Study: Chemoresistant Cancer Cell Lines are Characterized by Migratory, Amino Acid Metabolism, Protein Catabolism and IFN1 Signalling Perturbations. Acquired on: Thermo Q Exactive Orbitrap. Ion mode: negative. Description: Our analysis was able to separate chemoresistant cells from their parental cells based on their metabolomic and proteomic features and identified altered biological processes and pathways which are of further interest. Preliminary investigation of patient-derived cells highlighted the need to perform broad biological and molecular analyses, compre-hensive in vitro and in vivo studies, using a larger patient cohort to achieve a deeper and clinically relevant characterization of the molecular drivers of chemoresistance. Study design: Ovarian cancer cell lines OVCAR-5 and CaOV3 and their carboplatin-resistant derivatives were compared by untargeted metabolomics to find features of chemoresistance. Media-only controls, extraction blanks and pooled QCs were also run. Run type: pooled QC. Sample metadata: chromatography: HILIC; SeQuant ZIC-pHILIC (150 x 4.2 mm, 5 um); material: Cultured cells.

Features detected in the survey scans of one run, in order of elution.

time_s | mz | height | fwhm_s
917 | 346.8454 | 2.9e6 | 15
917 | 530.7319 | 1.6e6 | 13
917 | 302.5331 | 1.4e6 | 11
917 | 564.7890 | 1.3e6 | 13
917 | 556.7756 | 1.2e6 | 11
917 | 442.7663 | 9.6e5 | 16
917 | 471.7455 | 9.2e5 | 14
917 | 460.8241 | 8.6e5 | 21
917 | 378.8859 | 8.0e5 | 14
917 | 389.7845 | 7.5e5 | 16
917 | 512.7672 | 6.8e5 | 13
917 | 407.8119 | 6.8e5 | 13
917 | 419.7622 | 6.6e5 | 15
917 | 539.6872 | 6.4e5 | 13
917 | 399.7660 | 6.3e5 | 17
917 | 519.7509 | 6.2e5 | 5
917 | 381.8411 | 4.9e5 | 7
917 | 96.9879 | 4.5e5 | 13
917 | 563.6881 | 4.2e5 | 15
917 | 226.9127 | 4.2e5 | 9
918 | 288.8868 | 3.4e6 | 16
918 | 392.8540 | 2.9e6 | 15
918 | 458.8254 | 2.5e6 | 15
918 | 526.7376 | 2.2e6 | 15
918 | 510.7676 | 1.9e6 | 12
918 | 440.8598 | 1.2e6 | 11
918 | 452.8101 | 1.1e6 | 15
918 | 308.8501 | 1.1e6 | 16
918 | 383.8092 | 9.6e5 | 12
918 | 387.8158 | 8.7e5 | 13
918 | 646.6488 | 8.5e5 | 16
918 | 524.7205 | 8.3e5 | 16
918 | 441.7674 | 8.0e5 | 12
918 | 495.7481 | 7.8e5 | 14
918 | 447.7719 | 7.0e5 | 13
918 | 476.7519 | 6.6e5 | 14
918 | 702.6115 | 6.4e5 | 11
918 | 157.9599 | 6.3e5 | 35
918 | 728.7114 | 6.1e5 | 6
918 | 686.6428 | 5.9e5 | 12
918 | 199.8954 | 5.5e5 | 23
918 | 750.6154 | 5.4e5 | 6
918 | 548.7313 | 5.1e5 | 8
918 | 555.7092 | 4.9e5 | 7
918 | 516.7457 | 4.9e5 | 6
918 | 391.7949 | 4.4e5 | 10
918 | 522.7581 | 4.2e5 | 11
918 | 257.8540 | 4.1e5 | 12
918 | 684.6443 | 4.1e5 | 15
918 | 607.6900 | 3.9e5 | 8
919 | 420.7733 | 3.5e6 | 19
919 | 402.8072 | 3.4e6 | 16
919 | 460.7666 | 2.4e6 | 16
919 | 508.7727 | 1.6e6 | 13
919 | 450.8129 | 1.5e6 | 15
919 | 580.6764 | 1.4e6 | 17
919 | 412.7885 | 1.3e6 | 11
919 | 224.9157 | 1.2e6 | 23
919 | 632.7021 | 1.1e6 | 14
919 | 644.6518 | 1.1e6 | 13
919 | 466.7670 | 9.4e5 | 10
919 | 505.7301 | 9.3e5 | 11
919 | 474.7525 | 9.1e5 | 14
919 | 628.6836 | 8.6e5 | 12
919 | 437.7899 | 7.8e5 | 13
919 | 465.7688 | 7.8e5 | 15
919 | 680.7083 | 7.7e5 | 15
919 | 259.9758 | 7.5e5 | 6
919 | 672.6945 | 7.3e5 | 11
919 | 327.8875 | 7.1e5 | 8
919 | 489.7720 | 6.6e5 | 11
919 | 662.7408 | 6.3e5 | 10
919 | 165.9730 | 6.3e5 | 27
919 | 359.8064 | 6.3e5 | 17
919 | 222.9153 | 5.9e5 | 11
919 | 137.0404 | 5.8e5 | 6
919 | 630.6831 | 5.3e5 | 6
919 | 493.7466 | 5.2e5 | 12
919 | 499.7218 | 5.2e5 | 13
919 | 451.7198 | 5.0e5 | 18
919 | 554.7069 | 4.9e5 | 6
919 | 438.7889 | 4.5e5 | 7
919 | 178.8149 | 4.2e5 | 8
920 | 586.6921 | 2.2e6 | 15
920 | 220.9182 | 1.4e6 | 19
920 | 634.6985 | 1.3e6 | 13
920 | 614.7349 | 1.2e6 | 12
920 | 518.7256 | 1.1e6 | 16
920 | 416.7953 | 1.0e6 | 12
920 | 570.7242 | 9.7e5 | 14
920 | 191.9855 | 9.4e5 | 9
920 | 443.7652 | 7.6e5 | 13
920 | 499.7557 | 7.6e5 | 11
920 | 282.8743 | 6.8e5 | 20
920 | 213.9675 | 6.7e5 | 5
920 | 249.9440 | 6.6e5 | 6
920 | 496.7483 | 5.9e5 | 14
920 | 553.7055 | 5.9e5 | 13
920 | 251.9627 | 5.6e5 | 5
920 | 636.6953 | 5.0e5 | 15
920 | 365.7812 | 5.0e5 | 12
920 | 470.7457 | 5.0e5 | 14
920 | 624.7462 | 4.7e5 | 14
920 | 439.7993 | 4.7e5 | 9
920 | 429.8072 | 4.3e5 | 10
920 | 96.9249 | 3.7e5 | 6
921 | 214.0482 | 2.7e6 | 10
921 | 189.9885 | 2.6e6 | 10
921 | 131.0459 | 2.4e6 | 9
921 | 520.7214 | 2.3e6 | 16
921 | 154.0118 | 2.0e6 | 8
921 | 242.8782 | 1.9e6 | 20
921 | 578.6782 | 1.6e6 | 16
921 | 406.8003 | 1.3e6 | 16
921 | 211.9704 | 1.3e6 | 9
921 | 566.7293 | 1.3e6 | 12
921 | 584.6963 | 1.3e6 | 16
921 | 269.9288 | 1.1e6 | 8
921 | 451.7494 | 1.1e6 | 17
921 | 436.7914 | 1.0e6 | 12
921 | 247.9470 | 9.2e5 | 8
921 | 189.0044 | 9.2e5 | 11
921 | 503.7330 | 8.8e5 | 11
921 | 369.7883 | 8.4e5 | 15
921 | 446.7438 | 8.1e5 | 12
921 | 494.7475 | 8.0e5 | 16
921 | 533.7113 | 7.8e5 | 9
921 | 448.7418 | 7.3e5 | 16
921 | 532.7120 | 7.1e5 | 10
921 | 194.0043 | 7.1e5 | 6
921 | 692.6575 | 6.6e5 | 14
921 | 501.7230 | 6.3e5 | 12
921 | 509.7080 | 6.3e5 | 16
921 | 534.7097 | 5.8e5 | 16
921 | 551.7007 | 5.8e5 | 7
921 | 252.9468 | 5.7e5 | 6
921 | 463.7640 | 5.7e5 | 12
921 | 556.7135 | 5.7e5 | 11
921 | 393.7632 | 5.2e5 | 13
921 | 446.7986 | 4.6e5 | 12
921 | 116.9512 | 3.8e5 | 19
922 | 478.7320 | 2.2e6 | 18
922 | 536.6915 | 1.2e6 | 16
922 | 447.7429 | 1.1e6 | 5
922 | 450.7514 | 9.8e5 | 16
922 | 457.7249 | 9.1e5 | 13
922 | 271.9260 | 8.8e5 | 7
922 | 456.7248 | 8.7e5 | 9
922 | 92.9225 | 8.7e5 | 25
922 | 582.6754 | 8.1e5 | 15
922 | 388.7859 | 7.8e5 | 12
922 | 444.7754 | 6.3e5 | 14
922 | 704.6083 | 5.1e5 | 19
922 | 508.7103 | 5.1e5 | 5
922 | 256.8361 | 3.9e5 | 7
923 | 600.6402 | 1.1e6 | 10
923 | 424.7386 | 1.1e6 | 9
923 | 294.8241 | 1.0e6 | 25
923 | 640.6341 | 8.5e5 | 6
923 | 395.7594 | 8.4e5 | 8
923 | 370.7868 | 8.1e5 | 10
923 | 397.7689 | 7.9e5 | 16
923 | 202.9338 | 7.4e5 | 26
923 | 477.7203 | 7.4e5 | 16
923 | 292.8273 | 7.0e5 | 30
923 | 272.0052 | 6.9e5 | 16
923 | 458.7487 | 6.8e5 | 21
923 | 475.7202 | 6.4e5 | 6
923 | 329.8847 | 5.5e5 | 6
923 | 500.7235 | 5.5e5 | 16
923 | 390.7830 | 5.1e5 | 12
924 | 398.7672 | 1.0e6 | 17
924 | 452.7487 | 8.0e5 | 13
924 | 485.7053 | 7.8e5 | 16
924 | 515.6850 | 7.6e5 | 11
924 | 417.7653 | 5.7e5 | 12
924 | 510.7069 | 5.3e5 | 13
924 | 506.6981 | 5.1e5 | 14
924 | 600.6872 | 4.7e5 | 5
924 | 658.5987 | 8.2e5 | 14
924 | 464.6984 | 7.7e5 | 14
924 | 514.6811 | 7.4e5 | 8
924 | 632.6216 | 6.9e5 | 20
924 | 371.7565 | 6.8e5 | 12
925 | 270.8451 | 2.7e6 | 34
925 | 312.7871 | 2.5e6 | 29
925 | 398.8396 | 1.9e6 | 47
925 | 459.6926 | 1.7e6 | 13
925 | 238.8633 | 1.1e6 | 20
925 | 483.6952 | 8.0e5 | 14
925 | 97.9776 | 7.1e5 | 34
925 | 400.8381 | 6.1e5 | 45
925 | 379.7408 | 5.8e5 | 8
925 | 544.6635 | 4.5e5 | 11
925 | 132.9255 | 4.1e5 | 6
926 | 606.5993 | 1.6e6 | 13
926 | 486.6654 | 1.5e6 | 11
926 | 517.6504 | 1.0e6 | 10
926 | 551.6378 | 6.4e5 | 11
926 | 600.5822 | 6.4e5 | 8
926 | 646.5804 | 6.0e5 | 7
926 | 510.6738 | 5.6e5 | 12
926 | 439.6944 | 4.6e5 | 9
927 | 482.6668 | 1.7e6 | 11
927 | 274.7916 | 1.5e6 | 10
927 | 488.6860 | 1.4e6 | 5
927 | 590.5683 | 1.2e6 | 7
927 | 390.7081 | 1.1e6 | 11
927 | 647.5274 | 1.1e6 | 8
927 | 781.5529 | 9.4e5 | 7
927 | 547.7217 | 9.4e5 | 9
927 | 820.4429 | 8.9e5 | 9
927 | 800.4113 | 8.6e5 | 8
927 | 648.5258 | 8.5e5 | 9
927 | 205.8864 | 7.8e5 | 11
927 | 734.4680 | 7.4e5 | 8
927 | 527.6330 | 7.2e5 | 8
927 | 785.4727 | 6.3e5 | 8
927 | 203.8893 | 6.2e5 | 7
927 | 92.9390 | 6.2e5 | 6
927 | 538.7716 | 5.9e5 | 5
927 | 545.6304 | 4.9e5 | 7
927 | 180.9041 | 4.8e5 | 13
927 | 432.7658 | 4.5e5 | 8
927 | 429.8066 | 4.3e5 | 5
927 | 776.5953 | 4.1e5 | 8
928 | 446.6697 | 3.1e6 | 9
928 | 388.7115 | 2.8e6 | 9
928 | 382.7198 | 2.5e6 | 7
928 | 620.5454 | 2.1e6 | 9
928 | 424.7109 | 2.0e6 | 11
928 | 440.6765 | 1.6e6 | 8
928 | 552.6777 | 1.5e6 | 6
928 | 676.5062 | 1.4e6 | 7
928 | 468.6739 | 1.2e6 | 11
928 | 784.5150 | 1.2e6 | 7
928 | 498.6365 | 1.1e6 | 9
928 | 492.7205 | 1.1e6 | 7
928 | 332.7499 | 1.0e6 | 9
928 | 555.6357 | 1.0e6 | 8
928 | 680.5013 | 9.9e5 | 8
928 | 469.6740 | 9.8e5 | 11
928 | 786.5108 | 9.7e5 | 7
928 | 553.6400 | 9.7e5 | 6
928 | 428.7040 | 9.0e5 | 10
928 | 439.7195 | 8.9e5 | 6
928 | 777.5577 | 7.8e5 | 7
928 | 543.7268 | 7.6e5 | 6
928 | 540.7690 | 7.6e5 | 6
928 | 644.5731 | 7.2e5 | 8
928 | 793.4602 | 7.0e5 | 8
928 | 518.6518 | 6.8e5 | 9
928 | 485.7682 | 6.6e5 | 6
928 | 554.6306 | 6.3e5 | 15
928 | 708.4819 | 6.1e5 | 6
928 | 464.6685 | 6.0e5 | 8
928 | 854.3758 | 6.0e5 | 6
928 | 482.8102 | 5.9e5 | 5
928 | 642.5754 | 5.7e5 | 7
928 | 852.3803 | 5.7e5 | 5
928 | 501.6698 | 5.6e5 | 7
928 | 380.7391 | 4.8e5 | 9
928 | 489.7625 | 4.8e5 | 6
929 | 366.7513 | 3.3e6 | 11
929 | 794.4200 | 3.2e6 | 8
929 | 558.5923 | 3.0e6 | 9
929 | 368.7480 | 2.9e6 | 10
929 | 796.4176 | 2.6e6 | 8
929 | 178.9070 | 2.4e6 | 34
929 | 564.5839 | 2.3e6 | 8
929 | 792.4215 | 2.0e6 | 9
929 | 791.4632 | 1.8e6 | 8
929 | 550.6795 | 1.5e6 | 7
929 | 619.5473 | 1.4e6 | 9
929 | 448.6671 | 1.2e6 | 6
929 | 557.6321 | 1.1e6 | 7
929 | 548.6824 | 1.1e6 | 7
929 | 545.7238 | 1.1e6 | 12
929 | 499.6745 | 1.0e6 | 7
929 | 556.5958 | 1.0e6 | 7
929 | 497.6769 | 1.0e6 | 9
929 | 554.6758 | 9.9e5 | 9
929 | 422.7134 | 9.4e5 | 11
929 | 779.5560 | 9.1e5 | 8
929 | 490.7223 | 8.9e5 | 7
929 | 602.5806 | 8.8e5 | 11
929 | 516.6505 | 8.7e5 | 9
929 | 530.6127 | 8.6e5 | 4
929 | 473.6520 | 8.3e5 | 6
929 | 494.7171 | 8.3e5 | 7
929 | 429.7152 | 8.3e5 | 13
929 | 352.7822 | 8.2e5 | 8
929 | 525.6355 | 8.0e5 | 7
929 | 616.5514 | 7.9e5 | 8
929 | 531.6106 | 7.8e5 | 6
929 | 788.5063 | 7.7e5 | 6
929 | 434.7622 | 7.5e5 | 7
929 | 589.5700 | 7.3e5 | 7
929 | 588.5721 | 7.3e5 | 6
929 | 437.6978 | 7.1e5 | 8
929 | 532.6097 | 7.1e5 | 6
929 | 664.5539 | 7.0e5 | 11
929 | 559.6291 | 7.0e5 | 6
929 | 705.4872 | 6.3e5 | 7
929 | 675.5116 | 6.3e5 | 5
929 | 618.0673 | 6.3e5 | 6
929 | 581.5848 | 5.8e5 | 7
929 | 480.6708 | 5.8e5 | 8
929 | 818.4425 | 5.7e5 | 9
929 | 475.6490 | 5.7e5 | 5
929 | 436.7602 | 5.4e5 | 4
929 | 542.7659 | 5.1e5 | 6
929 | 276.8363 | 5.1e5 | 12
929 | 701.5072 | 5.0e5 | 8
929 | 660.5386 | 4.8e5 | 7
929 | 544.7635 | 4.8e5 | 4
929 | 379.7621 | 4.1e5 | 4
930 | 176.9100 | 3.5e6 | 30
930 | 126.9978 | 3.1e6 | 16
930 | 542.6225 | 2.2e6 | 11
930 | 506.6248 | 2.0e6 | 9
930 | 618.5482 | 1.9e6 | 8
930 | 156.8774 | 1.8e6 | 13
930 | 544.6216 | 1.7e6 | 12
930 | 649.5248 | 1.7e6 | 6
930 | 458.6949 | 1.6e6 | 12
930 | 457.6961 | 1.6e6 | 12
930 | 798.4149 | 1.5e6 | 8
930 | 787.4684 | 1.3e6 | 9
930 | 591.5660 | 1.2e6 | 8
930 | 782.5166 | 1.0e6 | 7
930 | 495.6787 | 9.9e5 | 10
930 | 218.8776 | 9.4e5 | 14
930 | 648.5840 | 8.8e5 | 11
930 | 566.5812 | 8.7e5 | 7
930 | 375.7629 | 8.4e5 | 9
930 | 617.5510 | 7.9e5 | 7
930 | 474.6509 | 7.5e5 | 6
930 | 668.5504 | 7.3e5 | 13
930 | 549.7177 | 7.3e5 | 5
930 | 496.6573 | 7.3e5 | 8
930 | 487.7654 | 7.2e5 | 7
930 | 526.6333 | 7.1e5 | 8
930 | 508.6226 | 6.9e5 | 7
930 | 437.7218 | 6.7e5 | 7
930 | 584.5902 | 6.5e5 | 6
930 | 585.5900 | 5.9e5 | 6
930 | 674.5157 | 5.5e5 | 7
930 | 709.4807 | 5.4e5 | 6
930 | 671.5272 | 4.7e5 | 7
930 | 496.7162 | 4.7e5 | 7
931 | 148.9796 | 2.3e6 | 15
931 | 484.6653 | 2.3e6 | 11
931 | 426.7067 | 1.9e6 | 11
931 | 789.4655 | 1.9e6 | 8
931 | 364.7542 | 1.8e6 | 12
931 | 590.6300 | 1.8e6 | 16
931 | 608.5969 | 1.7e6 | 14
931 | 540.6247 | 1.5e6 | 12
931 | 467.6773 | 1.2e6 | 13
931 | 520.6597 | 1.1e6 | 12
931 | 736.4628 | 9.2e5 | 7
931 | 466.6777 | 9.2e5 | 8
931 | 546.6435 | 8.3e5 | 14
931 | 522.6556 | 7.4e5 | 14
931 | 790.4301 | 6.9e5 | 8
931 | 706.4834 | 6.7e5 | 6
931 | 823.4009 | 4.3e5 | 7
931 | 216.8329 | 4.2e5 | 8
931 | 468.7035 | 3.9e5 | 7
931 | 354.7808 | 3.8e5 | 26
932 | 272.8421 | 3.5e6 | 36
932 | 548.6407 | 2.5e6 | 15
932 | 372.7680 | 2.0e6 | 16
932 | 274.8392 | 1.9e6 | 18
932 | 494.6762 | 1.6e6 | 15
932 | 370.7440 | 1.3e6 | 9
932 | 654.6053 | 1.2e6 | 16
932 | 423.7401 | 1.2e6 | 7
932 | 436.7179 | 1.1e6 | 15
932 | 487.6729 | 1.1e6 | 10
932 | 488.6811 | 1.0e6 | 11
932 | 338.8364 | 1.0e6 | 26
932 | 634.6205 | 1.0e6 | 16
932 | 519.6574 | 8.3e5 | 14
932 | 650.5852 | 7.8e5 | 11
932 | 456.6969 | 7.7e5 | 11
932 | 489.6744 | 7.5e5 | 11
932 | 672.5320 | 6.7e5 | 8
932 | 378.7592 | 6.6e5 | 12
932 | 438.6975 | 5.5e5 | 9
932 | 264.8965 | 5.4e5 | 13
932 | 669.5219 | 4.7e5 | 7
933 | 550.6378 | 3.4e6 | 14
933 | 112.9853 | 2.6e6 | 13
933 | 596.6462 | 2.6e6 | 9
933 | 552.6344 | 2.2e6 | 14
933 | 237.1259 | 1.8e6 | 55
933 | 592.6270 | 1.6e6 | 16
933 | 204.9411 | 1.4e6 | 16
